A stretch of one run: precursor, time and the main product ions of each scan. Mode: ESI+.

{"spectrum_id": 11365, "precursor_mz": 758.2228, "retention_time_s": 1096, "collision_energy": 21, "peakList": [[149.0448,77],[202.0779,242],[203.0823,38],[221.0847,81],[239.0950,64],[281.0517,188],[299.0624,258],[341.0184,76],[355.0704,109],[359.0293,119],[415.0362,144],[429.0884,139],[503.1079,121],[758.2212,999]]}

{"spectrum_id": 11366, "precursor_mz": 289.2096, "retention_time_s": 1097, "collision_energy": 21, "peakList": [[54.0466,97],[68.9598,112],[88.1121,999],[202.0785,555],[241.8317,125]]}

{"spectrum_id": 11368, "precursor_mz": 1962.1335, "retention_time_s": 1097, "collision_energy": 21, "peakList": [[164.6875,167],[202.0781,999],[222.0356,200],[483.5046,158],[722.0615,171],[1021.4804,163],[1175.0635,153]]}

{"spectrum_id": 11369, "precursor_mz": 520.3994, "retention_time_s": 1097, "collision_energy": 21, "peakList": [[102.1279,347],[202.0775,999],[330.3105,200],[366.2434,169]]}

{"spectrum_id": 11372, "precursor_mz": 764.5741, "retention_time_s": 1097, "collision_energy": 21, "peakList": [[102.1277,999],[202.0777,20],[764.5743,356]]}

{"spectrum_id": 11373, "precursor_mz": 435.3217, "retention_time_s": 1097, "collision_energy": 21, "peakList": [[70.9161,151],[99.0761,148],[202.0779,999],[252.2091,157],[435.3246,352]]}

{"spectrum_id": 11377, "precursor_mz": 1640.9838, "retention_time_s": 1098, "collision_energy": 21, "peakList": [[175.8680,137],[202.0777,999],[270.7129,161]]}

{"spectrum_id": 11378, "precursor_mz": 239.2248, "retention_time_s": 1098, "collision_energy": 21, "peakList": [[71.8890,59],[80.0600,51],[96.0550,63],[102.1277,999],[124.9694,63],[173.0102,57],[176.0398,57],[208.1628,60]]}

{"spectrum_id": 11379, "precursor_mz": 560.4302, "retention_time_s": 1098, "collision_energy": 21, "peakList": [[64.9151,361],[79.8874,353],[83.0532,375],[90.8853,339],[170.1542,999],[202.0656,780],[246.1268,351],[343.0444,375]]}

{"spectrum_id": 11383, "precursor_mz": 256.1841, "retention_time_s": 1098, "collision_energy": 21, "peakList": [[125.1072,9],[194.0093,42],[256.1841,999]]}

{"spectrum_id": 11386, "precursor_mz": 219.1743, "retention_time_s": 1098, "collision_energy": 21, "peakList": [[93.9156,22],[121.0159,21],[159.9735,22],[177.0906,25],[180.2130,23],[212.1792,21],[219.1742,999]]}

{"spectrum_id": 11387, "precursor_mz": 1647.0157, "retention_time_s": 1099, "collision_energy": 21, "peakList": [[151.9369,760],[163.9874,850],[329.9039,705],[389.6610,781],[427.4182,897],[813.0387,790],[930.2592,999]]}

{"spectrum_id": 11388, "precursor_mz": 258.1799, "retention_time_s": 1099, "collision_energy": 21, "peakList": [[81.9067,35],[140.0642,29],[180.8262,29],[196.0039,89],[258.1790,999]]}

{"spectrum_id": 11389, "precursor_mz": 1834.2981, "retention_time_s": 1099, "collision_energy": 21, "peakList": [[170.0574,894],[189.5470,880],[275.9142,920],[374.6276,999],[552.2709,791],[625.4260,843],[830.5237,914],[1069.1914,862],[1092.3395,867],[1200.8704,931]]}

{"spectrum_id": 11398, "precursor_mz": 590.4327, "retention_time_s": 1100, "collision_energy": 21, "peakList": [[99.0280,116],[102.1278,999],[177.1006,131],[271.0946,140],[278.9723,141],[298.2428,131],[365.3202,137],[444.6924,125],[550.2808,132],[590.4298,381]]}

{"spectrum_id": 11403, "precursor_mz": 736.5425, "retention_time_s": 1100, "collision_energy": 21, "peakList": [[164.0167,30],[259.9927,32],[295.1158,34],[325.7238,29],[373.0368,28],[495.2648,46],[551.3267,103],[607.3906,106],[663.4541,92],[666.5110,40],[681.6204,33],[736.5417,999]]}

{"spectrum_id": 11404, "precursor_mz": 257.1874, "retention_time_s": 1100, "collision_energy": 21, "peakList": [[86.0479,8],[99.9927,8],[195.0127,26],[196.0047,13],[230.0848,8],[243.9737,8],[257.1876,999]]}

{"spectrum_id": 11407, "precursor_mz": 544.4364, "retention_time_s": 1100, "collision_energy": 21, "peakList": [[102.1277,999],[125.1260,716],[165.7960,778],[224.0197,835],[365.0591,715],[526.1279,837]]}

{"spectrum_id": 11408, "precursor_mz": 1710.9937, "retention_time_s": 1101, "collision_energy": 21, "peakList": [[202.0888,999],[215.2233,481],[307.9958,499],[324.4707,583],[492.1942,674],[583.6518,620],[1394.1661,637]]}

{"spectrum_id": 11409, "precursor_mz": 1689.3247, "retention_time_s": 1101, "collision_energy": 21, "peakList": [[224.6208,744],[290.7817,752],[305.3013,872],[305.3272,840],[364.3353,826],[388.3255,818],[508.9950,900],[521.5294,999],[614.7272,799],[775.6832,812],[837.3372,979],[997.0981,897],[1131.0239,797],[1438.1577,981]]}

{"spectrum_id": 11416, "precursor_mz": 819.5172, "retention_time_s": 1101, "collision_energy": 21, "peakList": [[122.9341,768],[156.1747,999],[171.9161,679],[197.2357,757],[205.1114,682],[385.6829,724],[439.7457,651],[731.7935,759]]}

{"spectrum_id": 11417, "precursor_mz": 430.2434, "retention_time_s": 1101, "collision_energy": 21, "peakList": [[60.0809,200],[98.9843,92],[108.9260,84],[147.0984,92],[148.1211,92],[158.9641,999],[421.8629,106],[430.2432,936]]}

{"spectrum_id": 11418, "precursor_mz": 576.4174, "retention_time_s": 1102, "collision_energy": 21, "peakList": [[88.1121,999],[102.1277,662],[128.9751,302],[268.9196,260],[332.3999,287],[396.8856,276],[408.8371,325],[507.0513,289]]}

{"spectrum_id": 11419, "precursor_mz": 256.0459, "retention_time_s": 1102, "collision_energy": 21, "peakList": [[125.1071,106],[194.0093,561],[256.0460,999]]}

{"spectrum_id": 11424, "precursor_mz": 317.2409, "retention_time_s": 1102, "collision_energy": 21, "peakList": [[55.2241,85],[64.6267,97],[102.1276,999],[113.8829,91],[140.3111,79],[151.4311,92],[275.4620,93],[301.6602,77]]}

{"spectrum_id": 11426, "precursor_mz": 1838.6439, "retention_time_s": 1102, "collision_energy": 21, "peakList": [[156.3201,815],[279.0078,941],[364.2776,830],[653.3992,977],[918.8060,999]]}

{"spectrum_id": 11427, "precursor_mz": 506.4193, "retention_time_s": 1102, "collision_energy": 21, "peakList": [[116.1073,999],[138.9995,944],[141.1432,836],[151.8492,856],[264.0350,920],[293.0209,928],[300.2249,839]]}

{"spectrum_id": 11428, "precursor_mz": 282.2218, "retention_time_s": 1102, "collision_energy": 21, "peakList": [[60.6842,42],[72.0290,37],[80.2264,38],[80.4298,38],[86.6717,37],[88.8540,40],[93.4924,36],[176.3352,35],[282.2218,999]]}

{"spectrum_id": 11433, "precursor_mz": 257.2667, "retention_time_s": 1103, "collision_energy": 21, "peakList": [[53.0220,9],[195.0128,23],[196.0048,20],[197.8722,10],[241.8008,10],[257.2668,999]]}

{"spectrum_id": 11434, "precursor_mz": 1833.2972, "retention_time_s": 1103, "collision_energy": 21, "peakList": [[160.0052,924],[179.6243,863],[287.4375,838],[391.3059,694],[498.7796,782],[709.7889,775],[748.8902,725],[865.1201,801],[1137.5411,908],[1149.9552,759],[1225.2957,845],[1488.7062,948],[1580.5808,999],[1593.3829,903]]}

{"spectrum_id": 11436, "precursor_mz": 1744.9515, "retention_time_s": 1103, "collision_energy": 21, "peakList": [[170.7846,761],[183.8713,755],[192.0573,815],[225.5813,754],[294.6421,751],[397.9427,897],[1212.0929,800],[1530.4022,999]]}

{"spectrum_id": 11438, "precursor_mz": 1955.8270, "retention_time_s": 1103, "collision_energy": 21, "peakList": [[229.2426,914],[471.4209,778],[574.7893,853],[763.9006,778],[1251.2897,932],[1329.4669,999],[1546.2421,982]]}

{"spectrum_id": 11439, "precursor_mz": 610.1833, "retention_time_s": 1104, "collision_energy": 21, "peakList": [[140.1793,94],[239.1367,86],[355.0695,898],[405.2927,101],[501.4055,99],[537.5377,160],[593.3773,90],[610.1837,999]]}

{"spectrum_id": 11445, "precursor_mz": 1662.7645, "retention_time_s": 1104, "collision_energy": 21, "peakList": [[189.1279,834],[191.2086,768],[256.1784,946],[257.1203,913],[272.3972,806],[407.2588,837],[505.6093,838],[692.3184,805],[972.7662,847],[1337.1302,999],[1413.6509,882]]}

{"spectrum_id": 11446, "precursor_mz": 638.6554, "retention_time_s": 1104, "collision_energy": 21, "peakList": [[90.0487,108],[102.1276,999],[103.1311,187],[118.0729,106],[126.9197,107],[132.8976,111],[177.8401,115],[200.8822,109],[292.2925,117],[296.3611,121],[322.7141,130],[475.5483,104],[602.8759,118],[637.0975,117]]}

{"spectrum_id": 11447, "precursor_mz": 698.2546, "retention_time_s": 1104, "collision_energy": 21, "peakList": [[97.9234,294],[102.1276,335],[221.0845,696],[239.0950,492],[264.1205,280],[280.9066,278],[295.1034,639],[345.0664,285],[369.1223,392],[450.5323,299],[522.0688,269],[527.8817,270],[698.2549,999]]}

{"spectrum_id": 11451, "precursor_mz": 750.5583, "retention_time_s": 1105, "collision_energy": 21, "peakList": [[88.1120,999],[663.4525,10],[750.5583,579]]}

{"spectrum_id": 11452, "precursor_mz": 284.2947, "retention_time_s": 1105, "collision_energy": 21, "peakList": [[243.1074,9],[284.2946,999]]}

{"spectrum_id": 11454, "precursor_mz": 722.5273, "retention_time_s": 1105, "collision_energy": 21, "peakList": [[85.9569,24],[153.0301,23],[155.0675,25],[195.8419,26],[293.3585,25],[427.4692,23],[495.2659,110],[551.3281,225],[607.3907,275],[646.4016,26],[654.9864,25],[662.0686,23],[663.4547,359],[722.5262,999]]}

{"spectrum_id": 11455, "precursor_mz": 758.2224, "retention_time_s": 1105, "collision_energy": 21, "peakList": [[81.0736,31],[149.0448,82],[221.0843,125],[225.0424,65],[239.0944,52],[281.0505,152],[299.0616,211],[341.0168,52],[355.0697,106],[359.0286,164],[415.0349,135],[429.0896,130],[503.1067,76],[758.2205,999]]}

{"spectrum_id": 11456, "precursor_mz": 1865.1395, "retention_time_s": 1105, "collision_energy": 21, "peakList": [[175.6512,891],[187.3258,796],[374.3275,770],[1330.7589,828],[1468.4971,908],[1623.9254,999]]}

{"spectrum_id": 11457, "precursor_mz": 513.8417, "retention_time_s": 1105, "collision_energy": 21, "peakList": [[104.8796,658],[165.0760,726],[408.7856,999]]}

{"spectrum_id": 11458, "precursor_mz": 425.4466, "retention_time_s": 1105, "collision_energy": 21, "peakList": [[62.0769,999],[68.2304,739],[80.2257,926],[97.4354,814],[104.2372,860],[106.7055,797],[110.6160,748],[223.4010,836],[234.5416,855],[278.0010,791],[356.0586,793]]}

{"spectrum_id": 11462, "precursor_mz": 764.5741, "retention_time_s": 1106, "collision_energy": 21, "peakList": [[102.1277,999],[103.1309,10],[607.3914,12],[764.5739,379]]}

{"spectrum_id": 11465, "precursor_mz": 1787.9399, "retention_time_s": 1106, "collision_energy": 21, "peakList": [[245.9524,807],[425.2859,790],[582.1018,694],[916.8328,784],[1183.6549,999]]}

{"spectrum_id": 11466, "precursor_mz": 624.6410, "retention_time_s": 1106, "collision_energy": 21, "peakList": [[76.8965,63],[79.0677,56],[88.1121,999],[115.8580,74],[225.0428,81],[239.0955,69],[308.9164,54],[369.1220,67],[397.7335,62],[402.0807,62],[500.9044,59],[504.9798,65],[565.5657,175],[624.6363,505]]}

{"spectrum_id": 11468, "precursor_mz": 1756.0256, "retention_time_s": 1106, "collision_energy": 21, "peakList": [[246.6443,638],[289.8733,707],[330.2521,703],[548.2101,688],[653.0629,805],[975.7460,687],[1173.2024,672],[1337.7949,857],[1530.4989,778],[1666.7416,999]]}

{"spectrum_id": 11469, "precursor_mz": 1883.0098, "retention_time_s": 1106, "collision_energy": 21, "peakList": [[260.5347,781],[264.5619,762],[313.7471,815],[349.1464,905],[524.0358,999],[645.6890,871],[837.1820,839],[1014.9839,859],[1151.8383,902],[1403.7418,926],[1429.8512,904]]}

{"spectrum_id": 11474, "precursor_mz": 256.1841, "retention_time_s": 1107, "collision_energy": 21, "peakList": [[125.1072,7],[194.0092,39],[256.1840,999]]}

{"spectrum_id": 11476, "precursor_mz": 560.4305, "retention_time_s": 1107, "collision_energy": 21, "peakList": [[64.9777,637],[170.1542,967],[192.7870,663],[202.0656,999],[217.2427,710],[295.8652,782],[319.0833,650],[330.8835,643],[502.7200,659]]}

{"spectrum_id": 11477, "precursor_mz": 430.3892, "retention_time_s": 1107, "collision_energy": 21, "peakList": [[60.0809,222],[64.9775,153],[82.9307,78],[93.8921,71],[98.9841,91],[113.0420,73],[158.9641,999],[347.7440,79],[430.3902,123]]}

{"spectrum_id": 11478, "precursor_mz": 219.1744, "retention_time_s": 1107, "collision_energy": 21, "peakList": [[163.1413,22],[219.1743,999]]}

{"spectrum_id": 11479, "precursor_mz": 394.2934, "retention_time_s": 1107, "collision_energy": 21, "peakList": [[63.0208,264],[209.1173,999],[252.0311,248],[394.2963,292]]}

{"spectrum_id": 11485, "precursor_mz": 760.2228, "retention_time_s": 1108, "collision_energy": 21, "peakList": [[184.0737,107],[186.9960,65],[225.0438,63],[281.0518,98],[299.0620,139],[300.0615,82],[301.0605,62],[354.1992,62],[357.0685,60],[366.1213,65],[401.9748,64],[416.0406,75],[505.1028,68],[760.2209,999]]}

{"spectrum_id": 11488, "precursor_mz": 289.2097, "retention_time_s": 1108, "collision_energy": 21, "peakList": [[82.8728,96],[88.1121,999],[124.0897,100],[136.0979,105],[152.1422,122],[267.0863,102]]}

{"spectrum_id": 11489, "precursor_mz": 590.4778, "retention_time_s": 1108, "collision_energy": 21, "peakList": [[74.1022,117],[102.1276,999],[118.8513,128],[233.1275,110],[243.1242,117],[274.7157,114],[448.1521,103],[477.2790,123],[552.8073,124]]}

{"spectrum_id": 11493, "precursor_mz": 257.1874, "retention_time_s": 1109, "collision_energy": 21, "peakList": [[175.0403,8],[178.8635,8],[195.0128,30],[196.0050,11],[257.1875,999]]}

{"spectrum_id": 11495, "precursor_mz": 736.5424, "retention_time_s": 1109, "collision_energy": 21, "peakList": [[227.0328,29],[389.1263,29],[479.4323,33],[551.3282,80],[563.2261,29],[604.8052,29],[607.3901,96],[663.4546,131],[736.5428,999]]}

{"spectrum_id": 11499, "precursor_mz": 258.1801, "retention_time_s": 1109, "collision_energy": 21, "peakList": [[50.0187,41],[124.0192,29],[167.9249,42],[177.9287,30],[196.0050,105],[203.1710,31],[214.9672,32],[258.1789,999]]}

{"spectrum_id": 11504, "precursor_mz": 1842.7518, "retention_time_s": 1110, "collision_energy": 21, "peakList": [[161.4399,710],[179.3292,703],[191.7845,759],[350.6551,786],[490.7043,782],[923.2096,982],[973.0552,850],[1313.5262,999]]}

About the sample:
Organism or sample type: Homo sapiens; human cytomegalovirus
Instrument: Thermo Orbitrap Exploris 240
Study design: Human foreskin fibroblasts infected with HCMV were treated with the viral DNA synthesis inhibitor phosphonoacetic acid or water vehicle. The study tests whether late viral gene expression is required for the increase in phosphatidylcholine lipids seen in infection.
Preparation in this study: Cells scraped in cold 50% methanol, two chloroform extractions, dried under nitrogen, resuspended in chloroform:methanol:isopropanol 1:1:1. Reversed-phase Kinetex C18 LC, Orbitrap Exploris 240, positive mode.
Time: 72 hours post infection
Strain: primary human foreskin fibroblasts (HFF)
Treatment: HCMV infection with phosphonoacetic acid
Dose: 100 ug/mL
Material: cultured primary fibroblast cells
Method: positive mode, reversed phase C18
Dataset: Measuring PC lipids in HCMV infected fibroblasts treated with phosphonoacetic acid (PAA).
